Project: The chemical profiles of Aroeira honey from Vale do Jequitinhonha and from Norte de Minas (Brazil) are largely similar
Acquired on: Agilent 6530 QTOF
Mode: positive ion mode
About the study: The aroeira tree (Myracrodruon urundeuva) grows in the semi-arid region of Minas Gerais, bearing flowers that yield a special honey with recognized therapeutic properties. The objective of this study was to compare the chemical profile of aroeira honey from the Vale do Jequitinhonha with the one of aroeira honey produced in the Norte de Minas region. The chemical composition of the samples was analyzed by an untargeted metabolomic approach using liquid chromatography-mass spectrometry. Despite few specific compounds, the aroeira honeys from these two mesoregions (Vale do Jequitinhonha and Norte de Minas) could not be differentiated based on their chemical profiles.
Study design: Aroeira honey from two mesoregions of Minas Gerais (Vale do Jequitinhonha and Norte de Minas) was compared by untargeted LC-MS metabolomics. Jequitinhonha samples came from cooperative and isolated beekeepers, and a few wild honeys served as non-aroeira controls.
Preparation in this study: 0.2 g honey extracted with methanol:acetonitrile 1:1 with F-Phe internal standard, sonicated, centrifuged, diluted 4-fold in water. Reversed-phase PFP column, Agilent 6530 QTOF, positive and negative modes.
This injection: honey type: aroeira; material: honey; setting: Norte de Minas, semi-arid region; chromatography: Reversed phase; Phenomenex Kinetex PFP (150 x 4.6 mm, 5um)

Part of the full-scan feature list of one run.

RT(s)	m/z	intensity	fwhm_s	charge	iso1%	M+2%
149	473.127	1.8e4	4	1	23	6
149	241.071	1.7e4	6	1	17	-
149	115.039	1.5e4	6	1	7	-
149	325.113	1.4e4	6	-	-	-
149	229.071	9.1e3	6	-	-	-
149	163.060	9.1e3	6	-	-	-
149	225.084	9.1e3	6	-	-	-
149	165.055	6.2e3	6	-	-	-
149	468.172	5.5e3	4	-	-	-
149	169.050	5.4e3	8	-	-	-
149	247.082	4.8e3	6	-	-	-
149	155.027	4.6e3	5	-	-	-
149	256.082	4.2e3	6	1	24	-
149	119.050	3.8e3	4	-	-	-
149	145.050	5.8e4	6	1	8	7
149	289.093	2.4e4	6	1	14	-
149	223.060	1.0e4	6	1	10	-
149	123.044	9.4e3	5	-	-	-
149	111.045	9.0e3	7	1	10	-
149	199.060	8.8e3	8	-	-	-
149	193.050	8.1e3	6	-	-	-
149	211.061	7.6e3	4	1	17	-
149	246.098	5.1e3	6	-	-	-
149	307.103	5.1e3	6	-	-	-
149	180.087	4.2e3	10	-	-	-
149	107.049	4.0e3	5	-	-	-
149	161.061	3.8e3	6	-	-	-
150	127.039	1.3e5	6	1	8	-
150	433.135	6.4e4	4	1	22	-
150	109.029	5.2e4	7	1	11	-
150	271.082	3.2e4	6	-	-	-
150	253.071	3.0e4	5	1	14	-
150	360.150	2.8e4	8	1	15	-
150	595.188	1.2e4	4	1	32	-
150	181.050	1.1e4	6	-	-	-
150	235.061	8.7e3	5	-	-	-
150	151.039	8.2e3	6	1	14	-
150	139.039	7.0e3	6	-	-	-
150	207.065	6.3e3	5	-	-	-
150	135.044	5.5e3	6	1	16	-
150	149.060	5.3e3	5	-	-	-
150	282.116	4.7e3	4	-	-	-
150	177.055	4.6e3	5	1	19	-
150	125.023	4.5e3	8	-	-	-
150	189.054	4.2e3	5	-	-	-
150	137.060	4.2e3	5	-	-	-
150	757.240	4.0e3	4	1	43	-
150	415.124	2.5e4	4	1	25	6
150	264.108	2.1e4	5	1	12	-
150	577.177	2.1e4	4	1	27	9
150	451.145	1.4e4	4	1	19	-
150	397.113	6.9e3	4	1	22	-
150	739.229	6.6e3	5	1	39	19
150	403.125	4.9e3	4	1	26	-
150	163.039	4.8e3	7	1	15	-
150	205.052	4.2e3	4	-	-	-
150	379.104	3.7e3	3	-	-	-
151	707.222	1.2e4	4	1	29	-
151	116.107	5.5e3	4	-	-	-
151	144.065	4.1e3	12	-	-	-
152	471.182	1.2e4	5	1	23	-
152	276.109	4.6e3	4	-	-	-
152	146.082	3.8e5	4	1	7	1
152	671.201	4.9e4	8	1	27	8
152	128.071	3.5e4	4	1	7	-
152	101.079	1.2e4	4	-	-	-
152	162.112	8.6e3	4	-	-	-
152	995.306	7.4e3	5	1	52	23
153	833.253	1.4e4	7	1	37	15
153	374.166	4.9e3	7	1	20	-
154	365.107	9.6e5	12	1	14	3
154	328.107	1.4e4	4	-	-	-
154	244.064	8.8e3	4	-	-	-
154	435.135	7.6e3	3	2	50	-
154	614.181	7.5e3	4	2	52	-
154	310.098	7.1e3	3	-	-	-
154	363.090	5.3e3	3	1	31	-
154	522.203	4.0e3	4	1	29	-
154	185.043	3.8e3	3	-	-	-
155	443.124	3.7e4	4	2	35	-
155	258.110	3.1e4	4	-	-	-
155	695.208	1.4e4	4	2	47	-
155	451.109	6.6e3	4	2	38	-
155	703.194	5.9e3	4	2	49	-
155	160.097	2.5e4	3	-	-	-
155	532.136	6.4e3	10	2	46	-
155	420.163	5.1e3	4	-	-	-
155	1013.316	5.1e3	12	-	-	-
156	148.097	7.3e3	2	-	-	-
156	516.161	5.8e3	10	-	-	-
156	768.747	4.6e3	8	-	-	-
156	416.167	4.3e3	3	-	-	-
156	1020.830	5.4e3	6	-	-	-
157	118.087	2.0e5	4	1	5	1
157	1036.807	8.8e3	5	-	-	-
157	458.188	5.6e3	5	-	-	-
158	620.241	3.5e5	3	1	24	6
158	116.071	1.8e5	4	1	6	-
158	709.198	7.6e3	10	-	-	-
158	1028.318	1.6e4	6	2	81	-
